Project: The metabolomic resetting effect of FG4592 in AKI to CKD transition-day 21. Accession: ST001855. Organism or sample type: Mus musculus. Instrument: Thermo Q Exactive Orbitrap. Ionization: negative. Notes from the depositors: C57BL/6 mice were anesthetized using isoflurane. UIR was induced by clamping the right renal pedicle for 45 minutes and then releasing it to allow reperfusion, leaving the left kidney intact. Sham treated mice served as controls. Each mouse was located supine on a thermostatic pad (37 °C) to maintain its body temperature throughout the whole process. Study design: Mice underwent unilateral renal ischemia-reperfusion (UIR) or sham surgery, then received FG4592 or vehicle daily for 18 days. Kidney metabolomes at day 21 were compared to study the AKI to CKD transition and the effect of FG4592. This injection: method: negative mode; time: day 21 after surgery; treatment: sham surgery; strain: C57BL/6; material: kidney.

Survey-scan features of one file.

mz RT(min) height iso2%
131.034 2.60 2.4e5 -
136.033 2.60 1.4e5 -
122.023 2.62 4.4e5 -
237.871 2.62 3.2e4 -
194.897 2.62 3.0e4 -
118.050 2.63 3.3e5 -
121.028 2.63 2.8e5 -
248.114 2.63 4.5e4 -
145.050 2.67 2.0e5 -
244.066 2.69 3.4e4 -
278.125 2.70 6.9e4 -
188.092 2.70 3.8e4 -
194.897 2.71 3.1e4 -
89.020 2.71 3.5e4 -
129.054 2.72 2.2e5 -
116.034 2.72 1.9e5 -
210.945 2.72 3.2e4 -
162.041 2.72 6.6e4 -
136.890 2.74 3.2e5 -
112.022 2.74 1.6e5 -
114.933 2.74 7.5e4 -
124.039 2.75 3.1e5 -
145.050 2.75 2.3e5 -
130.982 2.75 1.7e5 -
126.030 2.75 1.2e5 -
87.007 2.75 5.2e5 -
121.028 2.75 3.3e5 -
136.890 2.75 3.2e5 -
137.023 2.75 2.7e5 -
131.034 2.75 2.6e5 -
129.054 2.75 2.4e5 -
125.034 2.75 1.8e5 -
194.897 2.75 3.6e4 -
88.987 2.76 1.2e5 -
116.034 2.76 2.1e5 -
288.937 2.77 3.6e4 -
151.025 2.78 3.9e5 -
89.020 2.78 3.9e4 -
194.897 2.78 2.9e4 -
118.050 2.79 3.6e5 -
129.018 2.79 1.9e5 -
283.069 2.79 1.7e5 -
249.008 2.79 8.3e4 -
306.120 2.80 3.4e4 -
129.054 2.80 2.4e5 -
145.050 2.80 2.0e5 -
122.023 2.81 4.8e5 -
124.039 2.81 3.1e5 -
116.034 2.85 2.0e5 -
423.031 2.85 3.0e4 -
141.055 2.85 2.7e4 -
269.213 2.85 2.6e4 -
134.895 2.85 2.6e4 -
189.076 2.85 3.0e4 -
124.039 2.85 2.8e5 -
151.025 2.86 4.9e5 -
121.028 2.86 3.1e5 -
136.890 2.86 2.6e5 -
245.126 2.86 6.4e4 -
130.982 2.87 1.4e5 -
262.130 2.87 1.3e5 -
215.103 2.87 4.2e4 -
224.056 2.87 3.8e4 -
234.872 2.87 2.9e4 -
286.003 2.88 1.5e5 -
380.063 2.88 5.4e4 -
232.130 2.88 4.3e4 -
122.023 2.89 4.2e5 -
194.897 2.89 2.6e4 -
273.892 2.90 9.8e4 -
248.024 2.90 4.2e4 -
442.053 2.90 4.1e4 -
307.094 2.90 3.0e4 -
199.108 2.90 2.7e4 -
189.034 2.90 2.6e4 -
121.028 2.91 3.1e5 -
118.050 2.91 3.1e5 -
116.034 2.91 2.0e5 -
336.061 2.91 4.1e4 -
205.035 2.91 2.9e4 -
136.890 2.91 2.8e5 -
143.914 2.91 1.8e5 -
249.008 2.91 9.2e4 -
131.034 2.94 2.2e5 -
115.919 2.94 1.5e5 -
337.090 2.94 5.7e4 -
374.019 2.94 4.4e4 -
144.915 2.94 2.6e4 -
274.094 2.95 5.4e5 -
136.890 2.95 2.8e5 -
279.039 2.95 3.0e4 -
154.014 2.95 2.6e4 -
142.050 2.96 4.0e5 -
273.008 2.96 1.7e5 -
186.077 2.96 4.6e4 -
126.001 2.96 3.0e4 -
112.984 2.97 4.1e5 -
188.092 2.97 1.0e5 -
230.012 2.97 5.2e4 -
260.046 2.97 4.0e4 -
